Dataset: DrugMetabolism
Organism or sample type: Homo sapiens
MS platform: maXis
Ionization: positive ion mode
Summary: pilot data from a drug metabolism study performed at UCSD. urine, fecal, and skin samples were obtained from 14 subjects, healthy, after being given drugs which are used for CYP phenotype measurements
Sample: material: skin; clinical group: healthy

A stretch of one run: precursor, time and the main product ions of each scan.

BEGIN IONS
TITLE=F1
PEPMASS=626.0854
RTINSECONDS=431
99.078 24
117.088 31
174.068 33
193.773 39
261.134 33
290.155 21
539.999 25
541.011 50
622.026 183
623.032 999
624.035 203
END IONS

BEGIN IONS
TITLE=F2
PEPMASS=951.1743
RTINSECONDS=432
99.077 324
101.092 529
117.090 521
157.105 282
157.118 333
159.138 458
175.131 808
186.124 965
215.144 675
233.173 999
273.186 868
291.216 333
302.207 720
302.715 435
331.227 751
331.727 216
360.248 270
389.241 273
389.272 339
447.298 586
505.339 444
563.378 526
564.383 262
619.399 228
621.415 507
677.442 211
679.465 797
737.498 740
738.505 216
795.546 512
796.549 305
853.582 555
911.623 393
920.649 381
921.163 416
921.646 236
END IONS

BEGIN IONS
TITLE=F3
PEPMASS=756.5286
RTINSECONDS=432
81.026 31
173.147 50
177.031 21
186.125 22
209.017 27
222.133 23
235.780 21
247.822 26
262.251 72
295.270 23
297.097 21
337.183 19
351.226 21
396.317 24
409.766 30
438.789 29
445.305 18
467.310 39
574.553 38
608.820 21
612.421 18
632.000 25
636.823 19
736.631 21
737.624 20
753.482 161
753.587 31
754.062 90
754.495 87
754.550 115
754.798 21
756.532 999
END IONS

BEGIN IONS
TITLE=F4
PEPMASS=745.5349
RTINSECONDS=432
99.074 135
101.074 117
108.083 281
115.073 202
115.111 472
117.088 416
139.070 114
158.119 108
166.127 138
173.152 586
175.131 302
185.135 422
214.156 999
215.143 94
231.218 103
232.195 94
233.173 258
243.176 679
262.195 144
269.737 114
272.198 146
273.184 120
302.213 97
309.225 132
330.229 152
330.748 120
389.254 105
407.311 91
427.300 146
429.278 135
445.314 108
543.411 94
601.417 126
657.459 123
742.595 229
743.611 132
END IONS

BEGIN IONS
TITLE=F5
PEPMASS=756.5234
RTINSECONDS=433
115.107 42
166.128 26
173.153 36
214.153 38
224.917 37
230.144 31
235.164 30
247.830 51
273.190 31
323.088 30
344.089 25
367.133 28
380.754 38
383.264 33
429.270 37
445.311 36
473.320 25
513.117 34
524.854 25
525.380 24
543.392 40
545.514 40
554.350 34
574.895 28
653.290 30
703.036 30
740.215 25
747.025 26
753.004 27
753.485 183
753.583 90
754.049 135
754.492 100
754.541 78
754.573 77
756.528 999
END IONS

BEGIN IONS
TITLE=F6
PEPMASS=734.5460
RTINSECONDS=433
85.097 132
98.097 104
115.106 128
117.087 999
173.153 486
174.151 128
175.135 125
176.133 160
177.143 83
213.003 125
215.134 114
231.194 128
233.146 83
233.174 142
247.064 83
251.198 83
261.210 87
262.195 121
276.102 121
291.215 97
300.081 87
319.186 121
323.000 90
331.248 94
349.260 184
366.145 90
433.239 118
559.979 94
603.424 135
687.445 90
692.432 83
731.423 101
731.521 337
731.590 104
732.540 114
734.553 97
END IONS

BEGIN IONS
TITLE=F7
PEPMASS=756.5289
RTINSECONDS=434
81.026 36
88.039 21
97.060 21
115.104 23
117.088 44
157.109 28
173.151 50
186.124 20
214.153 30
215.141 25
231.192 20
243.183 20
262.258 21
272.197 41
280.178 21
359.262 28
376.247 20
380.256 20
400.263 30
405.787 20
408.261 21
438.288 33
445.233 31
445.307 25
496.334 35
576.491 25
591.040 24
620.462 35
735.523 27
752.519 21
753.488 136
753.597 67
754.053 87
754.507 74
754.553 184
756.530 999
END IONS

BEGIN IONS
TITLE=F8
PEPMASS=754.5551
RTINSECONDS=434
115.069 294
115.108 178
117.088 328
157.118 369
180.148 212
213.162 233
233.180 178
234.179 240
241.186 226
326.324 178
327.201 226
337.119 205
348.290 178
351.730 246
367.128 185
401.274 267
437.180 199
445.241 404
457.160 205
465.310 185
476.672 171
491.083 240
496.855 171
574.381 192
582.420 192
659.280 185
681.847 171
687.543 178
698.200 192
745.122 199
751.524 999
751.630 205
752.047 178
752.508 322
END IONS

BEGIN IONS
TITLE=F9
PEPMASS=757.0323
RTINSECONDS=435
83.082 38
116.074 35
134.967 39
173.154 75
214.155 49
262.190 33
311.225 38
311.259 43
360.757 48
367.167 37
387.269 34
391.248 40
392.778 44
445.239 46
445.275 42
445.321 44
446.235 38
448.284 33
472.118 34
485.360 33
495.310 38
548.289 39
595.383 40
614.305 35
689.450 34
736.752 40
753.412 35
753.492 199
753.566 46
754.059 97
754.441 63
754.484 143
754.554 248
755.041 44
755.489 52
757.027 999
END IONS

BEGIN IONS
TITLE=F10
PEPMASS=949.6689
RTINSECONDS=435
99.077 257
117.086 228
157.099 168
157.120 343
175.131 729
185.117 220
186.125 278
206.137 210
215.143 294
233.173 210
244.165 464
273.188 176
291.215 199
302.209 170
331.235 178
360.246 388
389.253 275
418.287 173
447.297 186
503.312 225
505.329 215
505.869 181
561.354 197
563.393 170
621.421 346
677.438 186
679.457 254
735.486 168
737.502 249
793.520 241
795.542 289
921.150 223
945.632 485
946.142 999
946.642 713
947.154 173
END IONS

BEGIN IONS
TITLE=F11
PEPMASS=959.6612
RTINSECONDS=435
118.087 43
126.059 46
159.133 49
179.093 34
215.144 109
216.170 54
234.180 37
244.170 105
260.131 36
287.094 54
294.167 34
299.059 37
302.201 34
322.209 51
331.731 61
349.260 37
388.233 42
395.207 45
447.283 67
476.838 42
621.429 61
629.092 49
785.490 76
795.537 51
796.567 36
869.558 49
911.654 42
912.626 42
928.923 39
932.203 36
951.693 42
955.572 36
956.618 51
957.168 105
957.675 84
959.651 999
END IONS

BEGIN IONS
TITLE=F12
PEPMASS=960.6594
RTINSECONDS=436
115.068 33
175.132 50
186.121 38
191.124 27
212.100 33
311.213 30
322.249 27
335.131 27
355.081 35
403.817 39
407.317 32
427.801 30
447.306 57
476.341 40
505.333 41
541.161 32
561.408 26
633.075 26
661.488 36
735.491 28
737.492 29
793.538 27
795.545 30
906.532 30
923.097 31
947.590 27
957.180 135
957.637 46
957.692 91
958.147 30
958.194 80
958.594 27
958.688 153
958.795 28
959.069 30
960.661 999
END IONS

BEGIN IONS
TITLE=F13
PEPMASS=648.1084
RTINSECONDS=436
99.076 26
117.085 25
244.186 25
273.200 32
290.160 50
337.105 999
338.106 167
339.106 37
348.199 20
386.224 26
402.913 25
447.284 22
646.119 21
648.103 120
END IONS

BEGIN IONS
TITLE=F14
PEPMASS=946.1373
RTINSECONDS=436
99.074 147
101.093 138
115.072 219
117.086 76
157.122 219
175.130 93
186.124 197
200.120 67
214.133 165
233.173 145
244.168 218
272.182 100
273.188 179
301.198 235
302.208 69
360.751 73
387.237 98
389.249 96
445.277 116
447.292 95
465.343 71
505.353 105
563.370 78
621.420 295
677.447 91
679.460 111
737.508 170
793.529 113
851.573 84
854.593 103
911.541 88
911.614 111
942.720 71
943.162 160
943.636 73
946.140 999
END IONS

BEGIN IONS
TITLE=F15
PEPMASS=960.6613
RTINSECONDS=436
81.025 23
99.083 17
115.073 21
117.086 27
157.120 33
163.001 23
175.136 26
186.122 51
195.143 20
206.137 22
215.144 31
217.176 17
233.177 23
331.240 33
345.232 17
357.772 18
359.235 18
374.262 27
427.268 19
427.799 20
447.813 20
503.311 28
535.375 19
622.475 19
680.472 18
699.105 18
793.544 18
896.010 18
911.641 22
957.191 94
957.683 84
958.178 122
958.346 27
958.685 185
960.661 999
END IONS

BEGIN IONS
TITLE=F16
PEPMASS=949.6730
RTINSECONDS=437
99.075 124
101.089 175
115.073 135
117.086 240
157.120 259
175.133 508
186.121 387
206.136 136
215.146 195
233.174 247
243.159 143
244.167 173
273.185 166
291.223 178
301.204 177
302.208 151
331.223 166
331.729 151
389.254 126
389.265 143
445.275 138
447.817 126
505.345 155
561.382 130
619.401 123
621.422 239
677.450 108
735.484 202
737.508 135
793.518 114
795.551 109
853.582 166
945.638 812
946.148 999
946.649 789
947.143 261
END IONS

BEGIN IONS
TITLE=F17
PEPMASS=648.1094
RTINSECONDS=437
79.061 25
123.077 22
155.066 30
193.769 50
206.135 22
227.804 26
233.099 21
249.062 21
291.216 25
337.105 999
338.111 162
357.197 23
365.139 21
387.212 26
389.254 23
438.287 29
483.274 21
496.301 21
506.347 28
529.833 21
531.829 25
644.468 21
648.106 293
END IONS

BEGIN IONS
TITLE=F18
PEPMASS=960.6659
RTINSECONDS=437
87.039 17
99.077 21
101.088 25
177.116 17
200.124 14
232.983 15
244.163 26
255.156 16
273.186 28
291.218 19
293.199 22
305.086 17
359.168 14
360.244 16
365.136 16
389.275 17
390.255 18
445.271 18
563.375 21
621.408 30
651.541 13
674.535 20
684.691 17
708.869 14
735.494 30
737.496 27
795.531 17
851.569 21
912.633 15
947.049 15
957.090 15
957.176 59
957.686 40
958.180 134
958.684 102
960.663 999
END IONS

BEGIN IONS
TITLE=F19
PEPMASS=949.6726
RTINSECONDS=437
101.093 199
115.071 287
117.086 165
157.103 148
175.132 332
186.126 180
206.137 165
215.139 222
233.175 155
235.159 122
243.152 130
244.165 122
272.177 148
273.189 153
302.206 187
331.227 271
331.730 122
380.264 134
389.268 127
447.309 141
505.329 165
563.379 140
563.399 183
619.401 202
621.419 163
677.446 181
679.456 194
737.499 215
793.525 125
795.551 132
853.583 167
945.640 999
946.143 950
946.643 525
947.155 229
947.644 173
END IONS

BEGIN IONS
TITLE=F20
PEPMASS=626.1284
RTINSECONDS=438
99.078 28
115.073 24
117.088 45
175.133 21
541.011 26
622.023 125
623.031 999
624.035 170
END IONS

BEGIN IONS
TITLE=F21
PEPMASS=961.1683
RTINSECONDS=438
99.072 14
137.104 14
157.102 22
157.123 18
175.129 16
185.120 15
186.131 28
215.142 17
233.173 22
273.183 18
331.233 21
358.273 13
389.275 13
389.296 12
408.734 17
505.337 13
563.385 26
677.456 13
735.474 13
795.544 13
852.550 12
854.618 12
911.619 18
926.598 14
948.051 13
951.184 14
957.176 29
957.250 16
957.683 26
958.191 112
958.677 92
959.067 18
959.179 75
959.537 12
959.654 403
961.163 999
END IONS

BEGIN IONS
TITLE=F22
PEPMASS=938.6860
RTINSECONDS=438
87.037 162
101.094 413
108.082 430
115.072 364
117.087 661
137.104 417
157.119 121
159.135 184
166.124 257
175.132 643
176.130 123
195.150 158
200.120 151
204.153 272
215.163 136
229.138 296
233.174 999
255.155 103
262.194 400
273.192 156
291.216 604
293.201 105
309.232 125
320.237 239
349.261 292
360.242 108
367.264 101
403.262 101
407.304 116
475.286 105
476.309 132
505.330 105
533.326 178
541.400 108
650.406 105
934.639 112
END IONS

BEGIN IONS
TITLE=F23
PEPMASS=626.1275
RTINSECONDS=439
108.083 40
117.088 49
175.132 49
540.007 25
541.005 54
622.029 143
623.032 999
624.036 165
END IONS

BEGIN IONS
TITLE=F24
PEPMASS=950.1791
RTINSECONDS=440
99.076 351
101.092 251
115.071 376
117.088 705
157.122 320
175.129 540
186.124 254
215.142 249
233.175 227
244.166 639
264.178 265
272.179 222
273.190 785
301.202 249
302.206 594
302.709 323
387.233 234
389.264 331
445.276 400
447.301 380
505.332 667
561.363 262
563.372 460
621.418 500
677.430 227
679.458 580
735.494 214
737.503 556
795.536 438
853.584 788
854.581 467
911.625 202
945.642 630
946.144 999
946.639 739
947.156 251
END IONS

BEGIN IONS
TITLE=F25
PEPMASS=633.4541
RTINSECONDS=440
79.059 100
81.026 133
87.040 339
99.077 195
101.093 159
108.082 999
115.070 124
117.086 631
166.127 377
175.133 345
186.121 195
195.145 436
195.802 315
196.137 186
215.153 218
231.015 133
233.191 168
234.836 212
239.101 103
245.081 103
273.188 186
276.839 109
303.210 127
360.251 112
389.170 100
389.251 250
398.779 136
445.824 109
447.289 339
487.349 103
505.331 300
506.330 106
514.360 139
563.375 248
621.415 106
623.434 136
END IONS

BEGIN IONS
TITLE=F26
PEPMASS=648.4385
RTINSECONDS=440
101.090 26
115.070 30
117.088 45
186.120 30
193.773 34
213.784 35
232.110 44
233.175 34
247.042 44
247.162 21
286.869 25
290.154 32
311.230 26
337.106 999
338.108 121
339.119 23
357.205 26
357.707 25
358.199 45
387.229 20
447.297 21
505.327 44
563.384 41
597.307 33
621.410 41
648.440 564
END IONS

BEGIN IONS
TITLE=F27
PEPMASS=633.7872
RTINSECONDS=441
79.061 131
87.039 484
99.076 426
101.094 141
108.083 999
115.068 282
117.088 819
137.104 470
157.119 434
159.135 172
166.124 575
175.132 901
176.789 206
186.120 272
195.148 216
195.800 280
196.137 224
204.149 127
206.138 139
215.146 388
233.176 272
234.829 201
244.169 208
273.183 318
302.212 116
309.232 150
389.255 206
427.296 237
447.290 355
448.303 118
456.327 137
505.328 208
563.382 222
599.425 141
619.397 183
621.426 127
END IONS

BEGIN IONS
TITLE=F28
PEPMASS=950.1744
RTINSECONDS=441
87.040 384
99.074 700
101.092 510
117.086 714
157.122 401
159.136 301
175.132 524
186.123 724
215.141 598
233.174 543
244.166 674
273.184 999
302.209 479
331.228 581
331.735 363
360.248 468
389.254 579
447.297 619
505.338 534
563.376 500
564.378 294
619.407 325
621.416 916
622.426 330
677.438 280
679.461 878
680.459 325
737.505 702
795.539 503
853.579 536
854.612 256
911.625 403
912.632 306
946.140 838
946.646 631
947.145 346
END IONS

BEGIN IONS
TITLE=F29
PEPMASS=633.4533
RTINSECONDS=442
87.040 124
99.076 281
101.093 167
108.082 999
115.072 217
117.087 873
118.090 101
137.104 416
157.119 295
166.126 444
175.131 760
176.791 141
185.117 113
186.124 298
195.147 220
195.800 460
196.140 285
204.155 177
206.137 318
215.149 508
224.169 114
233.173 443
235.162 159
244.164 99
258.159 97
264.185 118
273.192 197
291.213 181
389.246 174
407.307 101
427.295 129
447.293 330
485.338 129
505.337 175
563.372 230
621.423 182
END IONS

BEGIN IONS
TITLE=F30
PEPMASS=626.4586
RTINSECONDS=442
79.059 30
87.039 75
99.077 74
108.082 234
115.072 74
117.087 280
137.103 127
157.121 29
166.128 103
173.121 25
175.130 251
195.146 59
204.154 27
233.172 96
241.944 23
243.938 34
245.935 48
247.934 56
254.921 30
262.196 44
269.929 26
291.216 35
332.954 26
350.263 22
367.269 51
368.275 28
394.978 25
415.973 34
456.989 24
540.005 32
541.011 83
541.391 28
559.027 41
622.031 64
623.033 999
624.033 274
END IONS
